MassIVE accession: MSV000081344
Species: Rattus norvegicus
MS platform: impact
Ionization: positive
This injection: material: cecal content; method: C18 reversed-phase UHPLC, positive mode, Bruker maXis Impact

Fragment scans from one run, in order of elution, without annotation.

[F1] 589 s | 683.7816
87.0432 Th, 13; 103.0397 Th, 7; 117.0886 Th, 22; 133.0841 Th, 16; 157.1205 Th, 14; 175.1264 Th, 6; 197.1077 Th, 5; 233.1686 Th, 10; 284.8157 Th, 6; 389.2495 Th, 7; 405.2382 Th, 8; 433.2505 Th, 8; 434.2703 Th, 6; 446.2731 Th, 7; 447.2803 Th, 6; 491.3083 Th, 7; 519.2491 Th, 5; 549.3438 Th, 7; 563.3662 Th, 5; 607.3931 Th, 6; 608.3949 Th, 5; 611.3530 Th, 5; 680.4580 Th, 8; 681.4562 Th, 5; 683.7769 Th, 100

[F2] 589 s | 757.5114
87.0420 Th, 2; 99.0787 Th, 5; 115.0752 Th, 2; 117.0893 Th, 14; 133.0845 Th, 2; 157.1177 Th, 6; 175.1306 Th, 8; 176.1358 Th, 2; 186.1218 Th, 4; 215.1415 Th, 2; 233.1718 Th, 3; 313.1933 Th, 2; 331.2003 Th, 3; 371.2363 Th, 2; 389.2448 Th, 6; 429.2775 Th, 2; 447.2847 Th, 10; 448.2916 Th, 3; 505.3266 Th, 8; 506.3344 Th, 2; 563.3688 Th, 7; 564.3808 Th, 3; 621.4111 Th, 6; 622.4135 Th, 2; 679.4504 Th, 7; 737.4870 Th, 3; 738.5006 Th, 2; 757.5111 Th, 100

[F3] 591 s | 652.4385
89.0581 Th, 45; 99.0775 Th, 38; 117.0898 Th, 66; 118.0914 Th, 35; 133.0833 Th, 100; 157.1209 Th, 37; 175.1279 Th, 57; 177.1075 Th, 33; 233.1723 Th, 41; 331.2039 Th, 28; 363.1924 Th, 28; 367.2164 Th, 30; 389.2377 Th, 41; 391.2198 Th, 31; 403.2604 Th, 32; 419.2537 Th, 29; 433.2701 Th, 29; 446.2758 Th, 29; 447.2842 Th, 46; 505.3226 Th, 42; 507.3096 Th, 31; 563.3258 Th, 28; 564.3698 Th, 33; 565.3461 Th, 29; 579.3576 Th, 38; 649.0859 Th, 85; 649.4175 Th, 77; 649.7519 Th, 32

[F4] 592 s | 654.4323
87.0430 Th, 3; 90.0637 Th, 4; 117.0888 Th, 10; 133.0824 Th, 5; 151.0833 Th, 3; 157.1190 Th, 6; 175.1299 Th, 6; 177.1078 Th, 5; 313.1913 Th, 3; 389.2458 Th, 8; 402.2574 Th, 4; 418.2466 Th, 3; 424.2522 Th, 3; 433.2698 Th, 4; 447.2726 Th, 7; 476.2955 Th, 3; 490.3039 Th, 4; 491.3126 Th, 4; 505.3335 Th, 5; 507.2930 Th, 4; 535.3370 Th, 6; 549.3514 Th, 5; 563.3797 Th, 4; 581.3489 Th, 5; 607.3956 Th, 3; 639.3824 Th, 4; 651.4172 Th, 4; 654.4256 Th, 100

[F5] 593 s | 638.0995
87.0428 Th, 42; 89.0584 Th, 34; 103.0359 Th, 37; 117.0878 Th, 100; 133.0841 Th, 88; 157.1202 Th, 83; 173.0992 Th, 50; 175.1286 Th, 74; 177.1127 Th, 32; 233.1700 Th, 54; 284.8118 Th, 44; 305.1561 Th, 36; 313.1918 Th, 34; 366.2285 Th, 37; 377.2105 Th, 33; 391.2289 Th, 47; 402.2577 Th, 38; 403.2466 Th, 34; 419.2564 Th, 41; 425.2596 Th, 37; 433.2733 Th, 42; 447.2523 Th, 51; 505.3307 Th, 32; 549.3647 Th, 35; 579.3683 Th, 52; 593.3773 Th, 33; 635.0885 Th, 47; 635.3996 Th, 68

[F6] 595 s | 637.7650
87.0411 Th, 34; 89.0583 Th, 46; 99.0786 Th, 38; 115.0735 Th, 44; 117.0891 Th, 97; 133.0823 Th, 50; 175.1308 Th, 64; 233.1680 Th, 58; 313.1947 Th, 34; 389.2432 Th, 72; 390.2553 Th, 37; 396.2404 Th, 34; 405.2406 Th, 57; 433.2659 Th, 58; 447.2860 Th, 100; 454.2737 Th, 54; 491.3094 Th, 35; 505.3230 Th, 79; 549.3574 Th, 36; 563.3645 Th, 52; 564.3824 Th, 44; 595.3610 Th, 46; 609.3829 Th, 37; 621.4105 Th, 49; 634.4063 Th, 63; 634.7491 Th, 89; 635.0686 Th, 33; 635.4206 Th, 34

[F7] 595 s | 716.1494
87.0426 Th, 32; 89.0564 Th, 28; 99.0778 Th, 40; 117.0879 Th, 100; 133.0851 Th, 48; 157.1208 Th, 90; 173.0990 Th, 20; 175.1325 Th, 62; 177.1100 Th, 27; 233.1673 Th, 34; 319.1581 Th, 22; 352.2065 Th, 22; 377.2099 Th, 23; 403.2445 Th, 20; 468.2829 Th, 21; 521.3271 Th, 21; 535.3380 Th, 27; 593.3750 Th, 27; 623.3842 Th, 20; 637.4075 Th, 23; 651.4203 Th, 21; 653.3928 Th, 22; 667.4200 Th, 30; 695.4446 Th, 20; 711.4368 Th, 20; 712.7877 Th, 26; 713.1359 Th, 26; 713.4565 Th, 25

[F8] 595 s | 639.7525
87.0425 Th, 5; 89.0573 Th, 4; 99.0769 Th, 7; 115.0745 Th, 5; 117.0897 Th, 18; 133.0835 Th, 8; 137.1057 Th, 4; 157.1171 Th, 5; 175.1270 Th, 5; 177.1080 Th, 6; 233.1744 Th, 7; 371.2357 Th, 7; 389.2443 Th, 6; 403.2447 Th, 4; 421.2356 Th, 6; 438.2796 Th, 4; 447.2895 Th, 11; 454.2733 Th, 4; 477.2657 Th, 6; 505.3221 Th, 8; 537.3261 Th, 5; 541.3511 Th, 4; 549.3566 Th, 4; 563.3677 Th, 6; 595.3568 Th, 7; 609.3722 Th, 4; 621.4042 Th, 5; 639.7516 Th, 100

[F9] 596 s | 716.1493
87.0429 Th, 44; 89.0576 Th, 32; 99.0794 Th, 50; 115.0742 Th, 89; 117.0893 Th, 96; 133.0832 Th, 100; 157.1201 Th, 55; 175.1297 Th, 52; 177.1090 Th, 60; 284.8129 Th, 35; 363.1975 Th, 26; 373.2251 Th, 27; 381.2231 Th, 28; 403.2404 Th, 34; 417.2608 Th, 31; 446.2635 Th, 33; 447.2701 Th, 39; 491.3259 Th, 29; 579.3697 Th, 35; 593.3836 Th, 40; 663.7616 Th, 26; 679.4543 Th, 30; 681.4322 Th, 32; 697.4265 Th, 27; 712.4619 Th, 39; 712.7953 Th, 57; 713.1191 Th, 53; 713.4680 Th, 32

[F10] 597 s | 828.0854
99.0798 Th, 33; 115.0725 Th, 24; 117.0892 Th, 77; 157.1015 Th, 28; 172.1056 Th, 23; 175.1311 Th, 43; 230.1483 Th, 20; 233.1730 Th, 29; 284.8132 Th, 20; 361.2141 Th, 21; 389.2480 Th, 25; 419.2571 Th, 30; 447.2903 Th, 52; 491.3148 Th, 33; 505.3238 Th, 24; 563.3678 Th, 26; 593.3743 Th, 28; 607.3986 Th, 30; 622.4163 Th, 26; 651.4212 Th, 22; 709.4581 Th, 37; 767.5074 Th, 27; 768.4885 Th, 20; 824.8702 Th, 31; 825.1932 Th, 34; 825.5416 Th, 100; 826.5300 Th, 23

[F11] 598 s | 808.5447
81.0305 Th, 3; 99.0782 Th, 6; 115.0719 Th, 3; 117.0890 Th, 11; 133.0830 Th, 2; 157.1020 Th, 4; 157.1192 Th, 7; 175.1294 Th, 6; 179.1118 Th, 2; 186.1199 Th, 4; 215.1509 Th, 2; 233.1715 Th, 3; 313.1910 Th, 2; 375.2338 Th, 3; 389.2481 Th, 8; 433.2693 Th, 3; 447.2870 Th, 7; 491.3096 Th, 4; 505.3289 Th, 5; 549.3526 Th, 5; 563.3730 Th, 5; 607.3955 Th, 5; 621.4072 Th, 5; 665.4364 Th, 5; 679.4508 Th, 4; 723.4857 Th, 3; 781.5159 Th, 3; 808.5463 Th, 100

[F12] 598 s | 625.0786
477.9813 Th, 4; 539.9987 Th, 12; 622.0214 Th, 100; 623.0233 Th, 18; 625.0731 Th, 4

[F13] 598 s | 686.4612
87.0452 Th, 27; 89.0581 Th, 100; 99.0794 Th, 45; 108.0854 Th, 32; 115.0741 Th, 27; 117.0882 Th, 57; 133.0829 Th, 72; 144.0732 Th, 32; 151.0827 Th, 29; 157.1210 Th, 71; 175.1291 Th, 35; 177.1102 Th, 31; 190.9007 Th, 41; 233.1705 Th, 30; 377.2117 Th, 29; 391.2215 Th, 35; 405.2389 Th, 28; 446.2808 Th, 36; 475.2813 Th, 40; 490.3025 Th, 30; 521.3205 Th, 33; 565.3518 Th, 27; 623.3830 Th, 34; 651.4277 Th, 31; 681.4311 Th, 31; 683.4379 Th, 93; 683.7711 Th, 47; 684.1142 Th, 33

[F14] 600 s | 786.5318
87.0428 Th, 3; 99.0786 Th, 9; 117.0887 Th, 13; 157.1028 Th, 5; 157.1183 Th, 5; 175.1299 Th, 11; 186.1236 Th, 6; 215.1380 Th, 3; 233.1685 Th, 5; 244.1635 Th, 2; 284.8132 Th, 3; 313.1940 Th, 4; 331.2017 Th, 4; 389.2453 Th, 10; 447.2858 Th, 13; 448.2961 Th, 2; 487.3177 Th, 3; 505.3286 Th, 10; 506.3347 Th, 2; 563.3698 Th, 12; 564.3727 Th, 3; 621.4130 Th, 7; 622.4096 Th, 3; 679.4506 Th, 8; 732.4740 Th, 3; 737.4959 Th, 5; 738.4958 Th, 2; 786.5310 Th, 100

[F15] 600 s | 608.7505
87.0417 Th, 35; 115.0745 Th, 55; 117.0896 Th, 67; 133.0819 Th, 43; 175.1304 Th, 45; 342.2135 Th, 45; 371.2391 Th, 38; 380.2402 Th, 44; 381.2274 Th, 35; 389.2445 Th, 94; 391.2258 Th, 98; 410.2538 Th, 45; 419.2567 Th, 43; 433.2677 Th, 73; 447.2844 Th, 93; 449.2761 Th, 64; 463.2828 Th, 41; 491.3116 Th, 35; 497.8214 Th, 41; 503.3139 Th, 42; 505.3269 Th, 97; 526.3328 Th, 39; 563.3712 Th, 100; 565.3557 Th, 85; 605.7476 Th, 44

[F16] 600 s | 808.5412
99.0799 Th, 3; 117.0888 Th, 8; 157.1187 Th, 3; 175.1310 Th, 5; 179.1103 Th, 2; 186.1187 Th, 4; 233.1728 Th, 3; 317.1892 Th, 2; 371.2386 Th, 2; 375.2294 Th, 5; 389.2483 Th, 6; 433.2686 Th, 7; 447.2850 Th, 11; 489.2950 Th, 3; 491.3139 Th, 4; 505.3251 Th, 5; 534.3409 Th, 2; 549.3507 Th, 3; 563.3659 Th, 8; 607.3907 Th, 4; 621.4102 Th, 2; 665.4417 Th, 5; 679.4500 Th, 4; 723.4801 Th, 4; 737.4879 Th, 3; 781.5209 Th, 3; 805.1735 Th, 3; 808.5460 Th, 100

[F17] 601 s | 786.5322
87.0433 Th, 2; 99.0761 Th, 3; 115.0738 Th, 2; 117.0879 Th, 9; 157.0999 Th, 3; 157.1200 Th, 3; 175.1299 Th, 9; 186.1199 Th, 4; 215.1432 Th, 2; 233.1695 Th, 5; 244.1619 Th, 2; 313.1971 Th, 3; 331.2023 Th, 3; 371.2328 Th, 2; 389.2442 Th, 8; 390.2484 Th, 2; 447.2884 Th, 8; 448.2902 Th, 3; 505.3260 Th, 10; 563.3668 Th, 8; 564.3726 Th, 3; 621.4095 Th, 6; 622.4240 Th, 2; 679.4481 Th, 8; 680.4607 Th, 2; 737.4912 Th, 6; 738.4935 Th, 3; 786.5308 Th, 100

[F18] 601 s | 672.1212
89.0584 Th, 64; 99.0777 Th, 34; 115.0717 Th, 53; 117.0898 Th, 71; 133.0830 Th, 100; 157.1198 Th, 54; 175.1305 Th, 97; 177.1127 Th, 39; 233.1732 Th, 47; 363.1952 Th, 34; 374.2175 Th, 41; 405.2412 Th, 36; 410.2513 Th, 33; 419.2585 Th, 52; 424.2672 Th, 32; 435.2495 Th, 47; 449.2620 Th, 41; 463.2785 Th, 37; 477.3008 Th, 36; 505.3196 Th, 45; 535.3401 Th, 42; 667.4075 Th, 51; 668.7747 Th, 48; 669.1057 Th, 37; 669.4375 Th, 46; 669.7801 Th, 33; 669.9300 Th, 54; 670.4332 Th, 37

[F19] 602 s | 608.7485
99.0806 Th, 25; 117.0896 Th, 100; 157.1205 Th, 23; 175.1290 Th, 70; 177.1107 Th, 24; 273.1614 Th, 24; 289.1550 Th, 24; 291.2146 Th, 19; 313.1938 Th, 29; 371.2347 Th, 23; 389.2462 Th, 59; 391.2229 Th, 21; 410.2555 Th, 25; 447.2843 Th, 88; 449.2654 Th, 20; 468.2935 Th, 38; 505.3244 Th, 70; 507.3036 Th, 21; 526.3261 Th, 34; 563.3778 Th, 40; 565.3469 Th, 20; 605.3926 Th, 20

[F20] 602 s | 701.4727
89.0581 Th, 26; 99.0786 Th, 21; 115.0741 Th, 29; 117.0873 Th, 34; 133.0824 Th, 37; 157.1190 Th, 21; 175.1292 Th, 24; 177.1107 Th, 17; 223.0616 Th, 44; 233.1692 Th, 23; 266.9931 Th, 19; 285.0048 Th, 25; 299.0573 Th, 40; 355.0650 Th, 100; 356.0653 Th, 34; 357.0633 Th, 20; 359.0264 Th, 59; 371.0969 Th, 42; 447.2873 Th, 35; 491.3076 Th, 22; 495.2744 Th, 19; 505.3260 Th, 26; 549.3453 Th, 20; 669.3867 Th, 25; 697.7839 Th, 79; 698.1185 Th, 64; 698.4514 Th, 77; 698.7917 Th, 27

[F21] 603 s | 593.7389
81.0313 Th, 37; 107.9654 Th, 32; 117.0887 Th, 82; 175.1301 Th, 61; 284.8088 Th, 57; 331.1987 Th, 38; 347.1974 Th, 45; 351.2217 Th, 55; 375.2312 Th, 52; 388.2497 Th, 40; 389.2468 Th, 90; 417.2569 Th, 38; 433.2701 Th, 33; 446.2823 Th, 48; 447.2804 Th, 100; 463.2843 Th, 41; 491.3040 Th, 36; 505.3266 Th, 78; 545.3652 Th, 33; 563.3738 Th, 58; 579.3559 Th, 35; 591.3864 Th, 57

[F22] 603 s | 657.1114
89.0591 Th, 35; 99.0791 Th, 91; 117.0890 Th, 61; 133.0846 Th, 77; 157.1193 Th, 82; 175.1274 Th, 87; 177.1097 Th, 46; 233.1701 Th, 47; 352.2116 Th, 36; 361.2132 Th, 37; 388.2407 Th, 45; 405.2394 Th, 54; 417.2661 Th, 55; 419.2566 Th, 35; 424.2641 Th, 48; 464.2876 Th, 40; 475.3050 Th, 40; 477.3008 Th, 39; 497.3223 Th, 34; 537.3154 Th, 36; 579.3630 Th, 48; 623.3892 Th, 37; 637.4033 Th, 41; 651.4255 Th, 68; 653.7518 Th, 35; 654.0872 Th, 67; 654.4281 Th, 85; 654.7542 Th, 100

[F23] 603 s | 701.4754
99.0793 Th, 27; 103.0384 Th, 16; 115.0739 Th, 31; 117.0869 Th, 36; 133.0832 Th, 39; 157.1169 Th, 16; 166.0870 Th, 18; 223.0597 Th, 30; 225.0399 Th, 21; 281.0522 Th, 15; 285.0088 Th, 18; 299.0558 Th, 59; 313.1976 Th, 16; 355.0635 Th, 53; 356.0641 Th, 38; 359.0204 Th, 34; 389.2342 Th, 17; 429.0833 Th, 22; 437.2207 Th, 21; 447.2823 Th, 27; 491.2990 Th, 22; 505.3267 Th, 18; 563.3745 Th, 21; 679.4479 Th, 20; 697.7845 Th, 49; 698.1183 Th, 100; 698.4493 Th, 90; 698.7956 Th, 18

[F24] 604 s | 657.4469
81.0312 Th, 46; 87.0410 Th, 28; 89.0601 Th, 40; 99.0781 Th, 62; 115.0721 Th, 45; 117.0883 Th, 100; 133.0831 Th, 44; 157.1186 Th, 51; 175.1279 Th, 60; 177.1122 Th, 30; 233.1689 Th, 34; 361.2151 Th, 32; 419.2532 Th, 45; 424.2684 Th, 26; 433.2718 Th, 28; 435.2480 Th, 29; 463.2808 Th, 28; 491.3120 Th, 28; 505.3357 Th, 27; 521.3268 Th, 27; 549.3559 Th, 31; 595.3575 Th, 28; 607.3970 Th, 26; 621.4103 Th, 57; 623.3898 Th, 36; 637.4008 Th, 40; 651.4209 Th, 46; 654.4165 Th, 27

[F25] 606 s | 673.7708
99.0778 Th, 5; 117.0882 Th, 11; 133.0832 Th, 11; 144.0738 Th, 3; 157.1206 Th, 4; 175.1304 Th, 4; 215.1415 Th, 3; 221.1329 Th, 3; 313.1903 Th, 3; 331.1845 Th, 4; 349.1761 Th, 6; 360.2060 Th, 3; 389.2065 Th, 3; 389.2397 Th, 10; 390.2516 Th, 3; 407.2209 Th, 5; 447.2812 Th, 10; 448.2865 Th, 3; 465.2608 Th, 5; 477.2722 Th, 3; 505.3211 Th, 4; 512.3152 Th, 3; 523.3039 Th, 3; 534.3254 Th, 3; 563.3560 Th, 10; 581.3337 Th, 3; 621.3914 Th, 4; 673.7687 Th, 100

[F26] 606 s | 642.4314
87.0422 Th, 28; 117.0875 Th, 100; 133.0841 Th, 31; 151.0837 Th, 31; 157.1206 Th, 43; 175.1266 Th, 49; 177.1068 Th, 43; 233.1684 Th, 35; 361.2073 Th, 28; 375.2244 Th, 42; 377.2023 Th, 37; 389.2344 Th, 29; 395.2418 Th, 38; 417.2593 Th, 32; 419.2525 Th, 39; 432.2617 Th, 32; 433.2705 Th, 29; 449.2542 Th, 33; 477.2901 Th, 47; 491.3085 Th, 30; 535.3279 Th, 30; 549.3533 Th, 46; 563.3597 Th, 34; 565.3475 Th, 28; 609.3629 Th, 31; 639.4012 Th, 77; 639.7501 Th, 57; 640.8950 Th, 35

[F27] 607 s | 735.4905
87.0427 Th, 47; 89.0589 Th, 33; 99.0784 Th, 54; 108.0846 Th, 39; 115.0722 Th, 64; 117.0867 Th, 100; 133.0823 Th, 81; 157.1185 Th, 44; 175.1298 Th, 67; 177.1117 Th, 45; 233.1715 Th, 58; 264.1831 Th, 33; 349.1747 Th, 29; 465.2497 Th, 31; 468.2877 Th, 30; 469.2859 Th, 28; 497.8144 Th, 30; 534.3334 Th, 33; 623.3860 Th, 28; 653.3986 Th, 39; 681.4251 Th, 38; 683.3992 Th, 28; 695.4494 Th, 30; 711.4559 Th, 36; 731.8046 Th, 32; 732.1349 Th, 37; 732.4701 Th, 71; 732.7985 Th, 43

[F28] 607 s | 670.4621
99.0784 Th, 11; 115.0729 Th, 9; 117.0883 Th, 32; 133.0824 Th, 12; 157.1189 Th, 22; 175.1278 Th, 22; 186.1196 Th, 11; 233.1727 Th, 9; 349.1776 Th, 13; 375.2269 Th, 14; 389.2389 Th, 17; 418.7496 Th, 9; 446.2571 Th, 9; 447.2755 Th, 24; 465.2604 Th, 13; 476.2834 Th, 14; 505.3195 Th, 27; 523.2977 Th, 11; 563.3615 Th, 19; 564.3636 Th, 10; 581.3336 Th, 10; 621.4083 Th, 15; 639.3721 Th, 14; 644.4174 Th, 13; 665.4297 Th, 9; 668.0914 Th, 75; 668.4254 Th, 100; 668.7615 Th, 77

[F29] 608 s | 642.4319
87.0421 Th, 36; 89.0581 Th, 24; 99.0771 Th, 33; 117.0868 Th, 100; 133.0788 Th, 29; 151.0830 Th, 24; 157.1188 Th, 44; 175.1281 Th, 55; 177.1087 Th, 28; 233.1703 Th, 64; 389.2422 Th, 38; 410.2424 Th, 24; 419.2478 Th, 33; 447.2834 Th, 56; 453.2824 Th, 30; 460.2845 Th, 25; 477.2977 Th, 28; 491.3060 Th, 38; 505.3249 Th, 35; 535.3306 Th, 29; 563.3685 Th, 28; 593.3771 Th, 28; 607.3834 Th, 30; 623.3846 Th, 29; 639.1556 Th, 27; 639.4079 Th, 66; 639.7419 Th, 29; 640.4042 Th, 33

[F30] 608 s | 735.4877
87.0424 Th, 57; 99.0772 Th, 82; 117.0871 Th, 100; 133.0813 Th, 68; 157.1184 Th, 41; 175.1287 Th, 48; 195.1090 Th, 28; 233.1691 Th, 31; 249.1569 Th, 27; 309.1799 Th, 28; 333.1783 Th, 27; 347.1929 Th, 29; 381.2301 Th, 30; 388.2223 Th, 27; 391.2134 Th, 41; 417.7613 Th, 29; 439.2624 Th, 33; 447.2751 Th, 31; 461.2934 Th, 31; 477.2916 Th, 39; 541.3315 Th, 31; 555.3494 Th, 34; 565.3455 Th, 27; 695.4446 Th, 46; 731.7918 Th, 45; 732.1251 Th, 59; 732.4666 Th, 49; 733.4667 Th, 29

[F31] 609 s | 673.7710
81.0289 Th, 4; 87.0423 Th, 3; 115.0727 Th, 5; 117.0882 Th, 9; 133.0840 Th, 6; 144.0751 Th, 3; 175.1279 Th, 7; 186.1193 Th, 3; 233.1720 Th, 3; 284.8072 Th, 4; 313.1968 Th, 4; 349.1736 Th, 7; 389.2478 Th, 6; 402.2412 Th, 3; 410.7654 Th, 3; 421.2222 Th, 4; 438.2567 Th, 3; 447.2693 Th, 11; 448.2829 Th, 3; 465.2507 Th, 4; 505.3230 Th, 6; 506.3352 Th, 3; 563.3567 Th, 10; 564.3592 Th, 3; 581.3419 Th, 3; 621.4059 Th, 6; 639.3889 Th, 4; 673.7668 Th, 100

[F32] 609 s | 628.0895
87.0419 Th, 53; 117.0880 Th, 100; 133.0854 Th, 41; 157.1171 Th, 44; 175.1291 Th, 58; 190.8974 Th, 30; 223.0567 Th, 52; 233.1712 Th, 29; 255.1505 Th, 27; 299.0544 Th, 42; 355.0656 Th, 39; 361.2113 Th, 29; 371.0945 Th, 29; 375.2303 Th, 29; 388.2270 Th, 29; 389.2445 Th, 40; 391.2240 Th, 28; 419.2473 Th, 26; 447.2833 Th, 41; 460.3087 Th, 26; 491.3078 Th, 32; 505.3186 Th, 42; 593.3676 Th, 38; 607.3861 Th, 31; 623.3787 Th, 48; 624.7345 Th, 34; 625.0201 Th, 45; 625.3903 Th, 30

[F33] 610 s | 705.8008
87.0418 Th, 55; 99.0777 Th, 41; 115.0714 Th, 35; 117.0875 Th, 82; 133.0792 Th, 36; 151.0811 Th, 53; 157.1197 Th, 35; 175.1277 Th, 48; 223.0565 Th, 31; 233.1691 Th, 37; 355.0534 Th, 27; 356.0663 Th, 23; 363.1916 Th, 23; 374.2227 Th, 24; 391.2178 Th, 25; 405.2406 Th, 26; 419.2469 Th, 27; 429.0758 Th, 25; 432.2614 Th, 27; 446.2736 Th, 41; 468.2893 Th, 25; 477.2930 Th, 26; 493.2901 Th, 25; 667.4080 Th, 33; 702.4521 Th, 27; 702.7808 Th, 100; 703.1176 Th, 49; 703.4500 Th, 59

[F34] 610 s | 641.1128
89.0560 Th, 39; 99.0783 Th, 68; 115.0720 Th, 49; 117.0873 Th, 90; 133.0816 Th, 70; 157.0980 Th, 50; 157.1192 Th, 48; 175.1266 Th, 100; 186.1193 Th, 57; 233.1681 Th, 58; 374.2151 Th, 51; 380.2328 Th, 43; 389.2427 Th, 86; 409.2557 Th, 53; 432.2628 Th, 62; 433.2665 Th, 48; 435.2520 Th, 49; 447.2826 Th, 99; 505.3215 Th, 96; 506.3312 Th, 45; 563.3647 Th, 68; 564.3661 Th, 53; 609.3674 Th, 69; 621.3983 Th, 82; 638.7440 Th, 87; 639.0666 Th, 40; 639.1451 Th, 40; 639.3981 Th, 56

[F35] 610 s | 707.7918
99.0776 Th, 5; 117.0886 Th, 6; 133.0823 Th, 7; 157.0985 Th, 3; 157.1177 Th, 4; 175.1268 Th, 4; 177.1054 Th, 4; 377.2017 Th, 3; 389.2327 Th, 3; 395.2343 Th, 5; 403.2353 Th, 3; 410.2479 Th, 3; 417.2561 Th, 5; 432.2623 Th, 3; 439.2661 Th, 3; 454.2803 Th, 3; 468.2878 Th, 4; 482.2951 Th, 3; 490.2975 Th, 4; 551.3289 Th, 4; 565.3404 Th, 4; 579.3608 Th, 4; 593.3664 Th, 4; 653.3860 Th, 3; 681.4320 Th, 4; 695.4412 Th, 4; 705.4444 Th, 5; 707.7876 Th, 100

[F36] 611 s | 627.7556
87.0419 Th, 31; 89.0579 Th, 25; 99.0782 Th, 35; 108.0841 Th, 27; 117.0877 Th, 100; 157.1150 Th, 26; 175.1270 Th, 50; 177.1076 Th, 35; 184.8816 Th, 25; 233.1691 Th, 21; 299.0546 Th, 28; 333.1755 Th, 28; 355.0621 Th, 32; 356.0569 Th, 22; 381.2314 Th, 29; 389.2400 Th, 37; 410.2500 Th, 20; 433.2679 Th, 21; 438.2756 Th, 27; 447.2826 Th, 55; 449.2589 Th, 29; 505.3206 Th, 38; 507.3040 Th, 28; 563.3611 Th, 42; 565.3373 Th, 23; 607.3861 Th, 38; 621.4053 Th, 30; 623.3785 Th, 21

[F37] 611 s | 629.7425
89.0567 Th, 4; 117.0871 Th, 9; 133.0833 Th, 4; 175.1286 Th, 4; 177.1089 Th, 4; 233.1711 Th, 3; 313.1870 Th, 4; 331.2010 Th, 3; 355.0579 Th, 4; 361.2064 Th, 3; 371.2381 Th, 3; 375.2238 Th, 3; 381.2233 Th, 3; 389.2440 Th, 6; 410.2495 Th, 4; 433.2749 Th, 3; 438.7788 Th, 3; 447.2821 Th, 10; 449.2648 Th, 4; 468.2867 Th, 4; 505.3224 Th, 5; 563.3678 Th, 7; 565.3472 Th, 4; 607.3887 Th, 4; 621.4021 Th, 5; 623.3702 Th, 4; 627.8926 Th, 5; 629.7419 Th, 100

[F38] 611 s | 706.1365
87.0420 Th, 38; 89.0583 Th, 26; 99.0776 Th, 33; 117.0877 Th, 100; 133.0817 Th, 69; 157.1174 Th, 46; 175.1274 Th, 54; 177.1086 Th, 22; 233.1679 Th, 30; 355.0628 Th, 30; 361.2098 Th, 22; 419.2509 Th, 22; 425.2517 Th, 23; 449.2594 Th, 26; 461.2773 Th, 24; 490.2965 Th, 21; 491.3058 Th, 25; 507.2979 Th, 24; 535.3369 Th, 23; 651.4127 Th, 20; 667.4022 Th, 25; 681.4170 Th, 23; 695.4383 Th, 24; 702.4430 Th, 20; 702.7808 Th, 39; 703.1113 Th, 39; 703.4482 Th, 26; 703.7837 Th, 22

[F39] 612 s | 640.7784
87.0415 Th, 21; 99.0799 Th, 20; 108.0824 Th, 20; 117.0874 Th, 69; 133.0816 Th, 25; 151.0817 Th, 32; 157.1192 Th, 28; 175.1288 Th, 64; 233.1682 Th, 21; 313.1895 Th, 23; 319.1679 Th, 21; 355.0615 Th, 29; 377.2046 Th, 33; 389.2437 Th, 56; 403.2437 Th, 21; 435.2482 Th, 31; 447.2787 Th, 61; 448.2812 Th, 25; 461.2907 Th, 24; 461.7748 Th, 20; 505.3246 Th, 60; 506.3227 Th, 20; 563.3616 Th, 46; 609.3758 Th, 25; 621.4020 Th, 31; 638.7401 Th, 100; 639.0726 Th, 55; 639.1437 Th, 25

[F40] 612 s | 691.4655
87.0431 Th, 63; 89.0572 Th, 49; 99.0781 Th, 75; 115.0743 Th, 40; 117.0891 Th, 92; 133.0831 Th, 54; 151.0816 Th, 43; 157.1156 Th, 45; 175.1273 Th, 58; 177.1056 Th, 36; 190.8978 Th, 88; 366.2293 Th, 32; 391.2234 Th, 30; 406.2395 Th, 30; 419.2535 Th, 42; 439.2661 Th, 31; 447.2834 Th, 33; 453.2867 Th, 34; 463.2712 Th, 34; 521.3144 Th, 50; 551.3212 Th, 32; 609.3720 Th, 28; 623.3773 Th, 35; 637.3928 Th, 38; 688.1052 Th, 98; 688.4456 Th, 100; 688.7715 Th, 54; 691.4584 Th, 42

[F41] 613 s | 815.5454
99.0775 Th, 4; 115.0713 Th, 3; 117.0877 Th, 7; 157.0999 Th, 3; 157.1185 Th, 4; 175.1283 Th, 5; 186.1206 Th, 3; 206.1344 Th, 2; 215.1417 Th, 3; 233.1693 Th, 6; 244.1589 Th, 4; 313.1920 Th, 3; 389.2398 Th, 6; 390.2433 Th, 2; 447.2826 Th, 6; 448.2851 Th, 2; 505.3224 Th, 10; 506.3219 Th, 2; 563.3662 Th, 7; 564.3701 Th, 3; 621.4039 Th, 8; 622.4112 Th, 3; 679.4493 Th, 7; 680.4540 Th, 2; 737.4908 Th, 4; 795.5238 Th, 4; 796.5259 Th, 2; 815.5453 Th, 100

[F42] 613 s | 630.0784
87.0406 Th, 4; 99.0769 Th, 7; 115.0713 Th, 4; 117.0888 Th, 9; 175.1290 Th, 4; 205.1399 Th, 4; 223.0590 Th, 5; 233.1683 Th, 6; 313.1935 Th, 5; 333.1845 Th, 5; 355.0601 Th, 11; 380.2361 Th, 5; 381.2263 Th, 6; 389.2444 Th, 8; 409.2530 Th, 4; 439.2726 Th, 9; 447.2834 Th, 14; 449.2662 Th, 8; 468.2948 Th, 6; 487.3142 Th, 4; 505.3219 Th, 11; 507.3015 Th, 6; 526.3350 Th, 6; 563.3632 Th, 9; 621.4050 Th, 5; 623.3860 Th, 7; 628.1502 Th, 4; 630.0772 Th, 100

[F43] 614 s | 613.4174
81.0295 Th, 32; 99.0782 Th, 28; 117.0873 Th, 100; 133.0813 Th, 53; 157.1181 Th, 33; 175.1294 Th, 58; 233.1674 Th, 24; 313.1948 Th, 34; 331.2045 Th, 28; 347.1960 Th, 42; 380.2332 Th, 28; 388.2368 Th, 32; 389.2452 Th, 59; 405.2363 Th, 44; 417.2593 Th, 64; 433.2669 Th, 39; 446.2766 Th, 33; 446.7823 Th, 24; 447.2824 Th, 70; 463.2766 Th, 44; 475.2999 Th, 41; 504.3198 Th, 26; 505.3264 Th, 52; 521.3149 Th, 31; 535.3398 Th, 24; 563.3680 Th, 55; 579.3582 Th, 42; 611.3869 Th, 32

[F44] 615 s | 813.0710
99.0780 Th, 33; 115.0729 Th, 52; 117.0883 Th, 90; 137.1042 Th, 18; 157.1172 Th, 57; 175.1298 Th, 100; 186.1204 Th, 47; 206.1347 Th, 16; 215.1411 Th, 41; 233.1691 Th, 41; 244.1629 Th, 23; 273.1819 Th, 26; 313.1938 Th, 27; 331.2031 Th, 28; 389.2448 Th, 53; 447.2842 Th, 92; 505.3260 Th, 99; 563.3663 Th, 81; 564.3712 Th, 22; 619.3943 Th, 26; 621.4044 Th, 78; 622.4111 Th, 35; 679.4471 Th, 67; 680.4537 Th, 26; 737.4885 Th, 60; 738.4907 Th, 20; 795.5275 Th, 29; 796.5233 Th, 17

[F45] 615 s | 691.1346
87.0422 Th, 24; 99.0782 Th, 49; 115.0724 Th, 35; 117.0884 Th, 100; 133.0821 Th, 45; 157.1195 Th, 29; 175.1297 Th, 52; 177.1085 Th, 45; 190.8982 Th, 36; 191.1233 Th, 28; 233.1689 Th, 39; 349.1795 Th, 20; 375.2297 Th, 20; 433.2695 Th, 24; 447.2706 Th, 35; 497.3033 Th, 22; 533.8383 Th, 20; 549.3411 Th, 24; 607.3963 Th, 20; 621.4075 Th, 24; 637.3969 Th, 31; 651.4084 Th, 22; 665.4255 Th, 22; 679.4554 Th, 24; 681.4216 Th, 32; 687.7761 Th, 36; 688.1123 Th, 61; 688.4441 Th, 52

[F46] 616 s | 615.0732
87.0429 Th, 3; 99.0785 Th, 2; 115.0726 Th, 2; 117.0885 Th, 6; 133.0831 Th, 3; 157.1165 Th, 2; 175.1304 Th, 5; 255.1489 Th, 2; 313.1934 Th, 3; 347.1981 Th, 3; 359.2191 Th, 3; 388.2386 Th, 4; 389.2363 Th, 5; 405.2393 Th, 3; 409.2601 Th, 2; 417.2572 Th, 4; 446.2776 Th, 4; 447.2859 Th, 5; 463.2823 Th, 2; 475.3031 Th, 3; 505.3249 Th, 8; 506.3329 Th, 2; 521.3195 Th, 3; 533.3425 Th, 2; 563.3697 Th, 6; 579.3643 Th, 3; 593.3710 Th, 3; 615.0694 Th, 100

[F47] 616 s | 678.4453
115.0718 Th, 5; 117.0886 Th, 5; 133.0831 Th, 4; 151.0828 Th, 3; 157.1188 Th, 4; 175.1304 Th, 5; 215.1413 Th, 3; 373.2295 Th, 2; 374.2264 Th, 3; 391.2230 Th, 4; 405.2400 Th, 3; 417.2544 Th, 3; 419.2555 Th, 4; 433.2680 Th, 3; 439.2701 Th, 3; 447.2855 Th, 2; 449.2586 Th, 3; 468.2916 Th, 3; 477.2863 Th, 3; 507.3019 Th, 3; 521.3196 Th, 3; 593.3762 Th, 3; 609.3809 Th, 3; 621.3889 Th, 3; 637.4011 Th, 3; 675.4270 Th, 5; 675.9418 Th, 3; 678.4456 Th, 100

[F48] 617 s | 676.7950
87.0420 Th, 25; 89.0586 Th, 30; 99.0783 Th, 33; 115.0727 Th, 50; 117.0882 Th, 87; 133.0836 Th, 38; 157.1209 Th, 26; 175.1308 Th, 100; 197.1093 Th, 23; 233.1700 Th, 37; 363.1893 Th, 22; 377.2119 Th, 24; 389.2488 Th, 23; 403.2403 Th, 26; 405.2406 Th, 24; 419.2533 Th, 30; 425.2533 Th, 26; 433.2705 Th, 25; 447.2823 Th, 35; 479.2740 Th, 22; 491.3092 Th, 22; 505.3251 Th, 29; 549.3440 Th, 30; 551.3300 Th, 27; 563.3711 Th, 35; 621.4124 Th, 22; 673.4379 Th, 30; 673.7691 Th, 35

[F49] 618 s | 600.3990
89.0581 Th, 3; 99.0769 Th, 3; 108.0833 Th, 3; 115.0734 Th, 4; 117.0870 Th, 4; 133.0859 Th, 4; 157.1158 Th, 3; 175.1295 Th, 5; 233.1706 Th, 5; 313.1959 Th, 3; 331.2054 Th, 3; 361.2152 Th, 3; 380.2412 Th, 4; 389.2412 Th, 4; 390.2412 Th, 3; 409.2602 Th, 3; 419.2556 Th, 5; 445.2700 Th, 3; 447.2856 Th, 8; 448.2869 Th, 4; 477.2941 Th, 4; 482.3159 Th, 4; 491.3109 Th, 3; 505.3206 Th, 4; 506.3297 Th, 4; 563.3628 Th, 4; 593.3723 Th, 4; 600.3952 Th, 100

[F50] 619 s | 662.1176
87.0432 Th, 40; 89.0582 Th, 31; 99.0780 Th, 41; 115.0732 Th, 42; 117.0874 Th, 100; 133.0831 Th, 61; 157.1203 Th, 46; 175.1281 Th, 83; 233.1724 Th, 34; 284.8109 Th, 29; 361.2145 Th, 31; 377.2099 Th, 34; 389.2457 Th, 48; 417.2590 Th, 36; 419.2572 Th, 30; 447.2860 Th, 65; 463.2852 Th, 32; 468.2954 Th, 32; 477.2956 Th, 40; 491.3086 Th, 30; 493.2887 Th, 28; 507.3089 Th, 31; 549.3426 Th, 29; 621.4093 Th, 32; 651.4217 Th, 33; 658.7610 Th, 28; 659.1013 Th, 41; 659.4388 Th, 41

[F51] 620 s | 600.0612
87.0435 Th, 4; 115.0742 Th, 4; 117.0885 Th, 5; 157.1142 Th, 2; 175.1273 Th, 5; 284.8067 Th, 2; 331.2008 Th, 3; 351.2248 Th, 2; 361.2087 Th, 2; 380.2457 Th, 3; 380.7429 Th, 3; 389.2444 Th, 8; 401.2520 Th, 2; 409.2577 Th, 2; 409.7670 Th, 3; 419.2487 Th, 4; 447.2881 Th, 7; 453.2923 Th, 2; 460.2989 Th, 3; 482.3075 Th, 3; 482.8111 Th, 2; 491.3171 Th, 3; 505.3260 Th, 6; 535.3322 Th, 5; 563.3698 Th, 3; 593.3816 Th, 3; 600.0622 Th, 100
